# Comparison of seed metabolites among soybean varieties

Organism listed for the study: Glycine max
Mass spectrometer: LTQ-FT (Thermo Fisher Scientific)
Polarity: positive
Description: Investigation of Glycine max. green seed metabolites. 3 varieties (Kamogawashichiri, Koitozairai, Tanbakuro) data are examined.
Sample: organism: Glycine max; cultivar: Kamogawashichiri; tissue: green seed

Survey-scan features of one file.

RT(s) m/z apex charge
2717 810.350 8.6e2 -
2720 1139.742 1.6e3 -
2720 1118.648 1.4e3 -
2720 1132.612 8.0e2 -
2720 391.287 7.9e2 -
2723 236.184 2.5e3 -
2723 1139.700 2.1e3 -
2723 724.456 1.3e3 -
2723 309.998 1.0e3 -
2723 1132.831 9.5e2 1
2723 1119.631 8.8e2 -
2723 745.485 8.4e2 -
2725 1123.735 2.2e3 -
2725 1102.753 1.9e3 -
2725 378.016 1.9e3 -
2725 1102.621 1.3e3 -
2725 1315.739 1.1e3 -
2725 1118.854 1.1e3 -
2725 1118.552 8.9e2 -
2725 810.460 8.5e2 -
2725 1123.819 8.5e2 -
2728 541.282 1.9e3 -
2728 1125.635 8.9e2 -
2728 871.601 8.8e2 -
2731 1118.776 2.5e3 1
2731 704.520 9.1e2 -
2734 1124.513 1.4e3 -
2734 188.017 1.1e3 -
2734 559.353 9.2e2 2
2737 708.436 1.4e3 -
2737 726.498 1.3e3 -
2737 376.048 1.2e3 -
2737 1124.558 1.2e3 -
2737 724.440 1.1e3 -
2737 552.355 7.8e2 -
2739 1124.626 9.9e2 -
2739 117.589 7.6e2 -
2742 379.038 3.9e3 -
2742 686.448 2.5e3 1
2742 726.508 2.2e3 -
2742 540.948 2.0e3 -
2742 744.490 1.1e3 -
2745 1119.696 3.0e3 -
2745 711.496 1.8e3 -
2745 559.343 8.7e2 -
2745 380.026 7.8e2 -
2745 376.053 7.6e2 -
2748 378.039 2.9e3 -
2748 1140.702 1.4e3 -
2748 378.044 1.4e3 -
2748 1133.661 8.1e2 -
2748 266.233 7.8e2 -
2751 376.019 1.9e3 -
2751 382.029 1.2e3 -
2751 1119.654 7.9e2 -
2753 540.612 3.3e3 -
2756 1494.514 1.9e3 -
2756 708.487 1.5e3 -
2756 707.416 1.5e3 -
2756 871.475 9.4e2 -
2759 754.555 8.9e2 -
2762 738.507 2.6e3 1
2765 716.524 1.2e3 -
2765 1019.749 1.1e3 -
2771 1050.793 7.8e2 -
2777 380.034 5.0e3 -
2777 591.498 1.1e3 -
2777 378.014 9.7e2 -
2777 727.527 9.4e2 -
2779 932.631 1.5e3 -
2782 753.552 1.5e3 -
2782 708.401 7.9e2 -
2785 707.476 2.0e3 -
2785 726.498 1.4e3 -
2785 559.353 1.1e3 -
2785 872.476 8.5e2 -
2788 933.635 1.1e3 -
2788 1120.696 8.2e2 -
2790 764.531 4.4e3 1
2790 585.452 2.7e3 -
2790 469.353 1.3e3 -
2790 708.419 9.0e2 -
2790 380.022 8.2e2 -
2793 378.016 2.0e3 -
2793 1020.753 9.7e2 -
2796 1139.697 1.9e3 -
2796 747.506 1.9e3 -
2796 1140.569 1.1e3 -
2796 1102.534 9.0e2 -
2799 1133.707 1.6e3 -
2799 725.459 7.7e2 -
2802 709.480 3.8e3 -
2802 1123.593 1.5e3 -
2802 1133.792 1.2e3 -
2804 607.265 1.3e3 -
2804 810.963 7.6e2 -
2807 1134.748 3.8e3 -
2807 864.258 2.2e3 -
2807 380.023 1.2e3 -
2807 1118.630 1.1e3 -
